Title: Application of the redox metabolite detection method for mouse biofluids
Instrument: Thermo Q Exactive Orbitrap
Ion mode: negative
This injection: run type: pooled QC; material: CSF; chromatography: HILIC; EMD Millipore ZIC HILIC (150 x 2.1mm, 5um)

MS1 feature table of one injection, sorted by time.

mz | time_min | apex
394.966 | 0.08 | 3.9e4
108.046 | 0.11 | 1.6e4
74.991 | 0.13 | 1.2e5
221.182 | 0.13 | 2.6e4
130.051 | 0.13 | 1.8e4
167.108 | 0.13 | 1.8e4
169.135 | 0.16 | 1.9e4
321.896 | 0.16 | 1.8e4
170.119 | 0.16 | 1.6e4
225.025 | 0.16 | 1.6e4
169.087 | 0.18 | 3.4e4
191.020 | 0.18 | 1.8e4
116.934 | 0.18 | 1.7e4
77.970 | 0.18 | 1.7e4
152.044 | 0.21 | 2.3e4
138.056 | 0.21 | 2.2e4
96.970 | 0.21 | 2.0e4
143.035 | 0.23 | 1.7e4
94.030 | 0.26 | 1.8e4
236.174 | 0.28 | 1.9e4
170.082 | 0.28 | 1.8e4
197.958 | 0.31 | 2.2e4
120.972 | 0.31 | 1.8e4
126.020 | 0.31 | 1.6e4
139.040 | 0.31 | 1.6e4
108.046 | 0.31 | 1.6e4
240.059 | 0.31 | 1.6e4
123.020 | 0.31 | 1.5e4
130.087 | 0.36 | 1.8e4
222.915 | 0.36 | 1.7e4
152.044 | 0.38 | 2.0e4
130.095 | 0.38 | 1.9e4
103.999 | 0.38 | 1.8e4
252.074 | 0.41 | 2.8e4
125.097 | 0.41 | 2.5e4
213.015 | 0.41 | 2.0e4
167.058 | 0.41 | 1.6e4
134.047 | 0.43 | 3.6e4
151.051 | 0.43 | 1.5e4
227.165 | 0.46 | 1.6e4
